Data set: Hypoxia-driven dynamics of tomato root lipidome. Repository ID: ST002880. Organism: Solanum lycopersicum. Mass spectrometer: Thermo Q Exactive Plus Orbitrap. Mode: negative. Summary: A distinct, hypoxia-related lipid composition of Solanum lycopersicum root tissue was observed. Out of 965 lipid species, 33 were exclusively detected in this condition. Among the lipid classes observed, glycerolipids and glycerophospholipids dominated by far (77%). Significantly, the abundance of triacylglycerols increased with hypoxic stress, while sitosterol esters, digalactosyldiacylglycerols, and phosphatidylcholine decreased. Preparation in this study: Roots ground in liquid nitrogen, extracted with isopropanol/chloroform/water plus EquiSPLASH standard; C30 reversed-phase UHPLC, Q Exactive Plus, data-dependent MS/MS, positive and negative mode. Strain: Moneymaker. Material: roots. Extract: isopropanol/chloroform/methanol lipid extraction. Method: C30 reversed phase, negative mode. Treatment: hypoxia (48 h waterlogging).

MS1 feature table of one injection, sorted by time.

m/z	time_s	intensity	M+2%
374.907	54	2.2e5	-
255.028	54	2.2e5	-
463.182	54	2.1e5	-
320.807	54	2.0e5	-
330.836	54	2.0e5	-
441.113	54	2.0e5	-
188.915	54	2.0e5	-
238.842	54	1.8e5	-
406.854	54	1.7e5	-
179.055	54	1.7e5	-
439.156	54	1.6e5	-
427.174	54	1.6e5	-
152.995	54	1.5e5	-
296.801	54	1.4e5	-
431.192	54	1.3e5	-
350.098	54	1.1e5	-
162.841	54	1.0e5	-
240.101	54	7.6e4	-
113.023	56	5.0e5	-
280.908	56	4.1e5	-
369.132	56	3.1e5	-
228.993	56	2.9e5	-
455.169	56	2.4e5	-
143.034	56	1.8e5	-
269.185	56	1.6e5	-
483.135	56	1.5e5	-
139.907	56	7.3e4	-
196.024	57	3.3e5	-
309.120	57	3.2e5	-
327.122	57	3.0e5	-
269.107	57	3.0e5	-
115.002	57	2.9e5	-
172.024	57	2.4e5	-
257.088	57	2.4e5	-
261.914	57	2.3e5	-
212.920	57	2.2e5	-
213.015	57	1.9e5	-
250.057	57	1.9e5	-
408.160	57	1.8e5	-
257.043	57	1.8e5	-
183.065	57	1.7e5	-
365.137	57	1.5e5	-
165.018	57	1.4e5	-
393.140	57	1.4e5	-
447.151	57	1.3e5	-
218.030	57	1.2e5	-
124.893	57	1.2e5	-
322.149	57	1.1e5	-
130.943	59	4.5e5	-
363.130	59	4.3e5	-
449.203	59	4.3e5	-
145.013	59	4.3e5	-
419.156	59	4.1e5	-
103.039	59	3.9e5	-
435.188	59	3.8e5	-
403.140	59	3.7e5	-
159.029	59	3.7e5	-
203.092	59	3.5e5	-
268.059	59	3.4e5	-
295.067	59	3.4e5	-
181.050	59	3.4e5	-
358.130	59	3.3e5	-
203.056	59	3.2e5	-
337.151	59	3.2e5	-
417.213	59	3.2e5	-
161.045	59	3.0e5	-
231.087	59	3.0e5	-
379.125	59	2.8e5	-
189.076	59	2.8e5	-
201.076	59	2.5e5	-
167.034	59	2.5e5	-
301.129	59	2.5e5	-
447.095	59	2.3e5	-
421.172	59	2.3e5	-
278.088	59	2.3e5	-
259.119	59	2.2e5	-
157.011	59	2.2e5	-
161.081	59	2.1e5	-
154.013	59	2.1e5	-
291.135	59	2.0e5	-
437.204	59	2.0e5	-
237.077	59	1.9e5	-
225.061	59	1.9e5	-
177.018	59	1.9e5	-
282.114	59	1.9e5	-
461.166	59	1.8e5	-
247.119	59	1.8e5	-
475.127	59	1.8e5	-
267.124	59	1.7e5	-
297.135	59	1.7e5	-
403.198	59	1.7e5	-
245.103	59	1.6e5	-
112.946	59	1.6e5	-
200.129	59	1.4e5	-
405.140	59	1.4e5	-
623.240	59	1.3e5	-
333.193	59	1.3e5	-
187.060	59	1.2e5	-
611.256	59	1.2e5	-
505.229	59	1.2e5	-
169.050	59	1.1e5	-
127.039	59	9.3e4	-
320.223	61	5.1e5	-
315.145	61	5.0e5	-
147.065	61	5.0e5	-
227.071	61	5.0e5	-
203.128	61	4.9e5	-
431.229	61	4.9e5	-
189.112	61	4.8e5	-
117.054	61	4.8e5	-
331.122	61	4.8e5	-
394.187	61	4.7e5	-
215.092	61	4.7e5	-
217.108	61	4.7e5	-
379.161	61	4.3e5	-
239.092	61	4.2e5	-
257.139	61	4.2e5	-
257.103	61	4.1e5	-
243.124	61	3.9e5	-
469.193	61	3.7e5	-
497.224	61	3.6e5	-
165.055	61	3.6e5	-
214.144	61	3.5e5	-
467.215	61	3.4e5	-
455.156	61	3.1e5	-
193.050	61	2.9e5	-
213.076	61	2.9e5	-
143.070	61	2.9e5	-
329.088	61	2.8e5	-
149.023	61	2.8e5	-
238.072	61	2.8e5	-
279.135	61	2.7e5	-
271.155	61	2.7e5	-
229.108	61	2.6e5	-
273.134	61	2.5e5	-
393.177	61	2.5e5	-
179.034	61	2.5e5	-
231.124	61	2.4e5	-
477.234	61	2.3e5	-
343.140	61	2.2e5	-
156.066	61	2.2e5	-
283.118	61	2.1e5	-
209.081	61	2.0e5	-
311.150	61	2.0e5	-
341.197	61	2.0e5	-
241.108	61	1.9e5	-
271.119	61	1.9e5	-
155.070	61	1.8e5	-
115.039	61	1.8e5	-
207.066	61	1.8e5	-
391.162	61	1.7e5	-
583.261	61	1.7e5	-
118.029	61	1.7e5	-
479.250	61	1.5e5	-
433.172	61	1.5e5	-
155.107	61	1.5e5	-
475.218	61	1.5e5	-
651.287	61	1.4e5	-
653.303	61	1.4e5	-
275.150	61	1.4e5	-
251.129	61	1.3e5	-
127.075	61	1.3e5	-
401.218	61	1.3e5	-
223.097	61	1.3e5	-
180.066	61	1.2e5	-
170.081	61	1.2e5	-
331.140	61	1.1e5	-
117.018	62	4.6e5	-
105.018	62	4.4e5	-
157.086	62	4.4e5	-
236.093	62	4.3e5	-
118.050	62	3.4e5	-
305.118	62	3.1e5	-
285.171	62	2.6e5	-
273.090	62	2.0e5	-
331.105	62	2.0e5	-
163.039	62	1.8e5	-
281.139	62	1.8e5	-
327.181	62	1.5e5	-
353.161	62	1.4e5	-
323.150	62	1.2e5	-
128.034	62	9.4e4	-
301.166	64	5.3e5	-
385.188	64	3.8e5	-
245.139	64	3.1e5	-
135.029	64	3.1e5	-
312.182	64	2.6e5	-
167.107	64	2.5e5	-
135.044	64	2.5e5	-
153.091	64	2.2e5	-
266.176	64	2.0e5	-
261.098	64	2.0e5	-
412.967	64	1.9e5	-
291.160	64	1.5e5	-
267.088	64	1.3e5	-
259.040	64	1.3e5	-
293.118	64	1.1e5	-
171.946	64	1.0e5	-
181.086	65	5.0e5	-
199.133	65	4.2e5	-
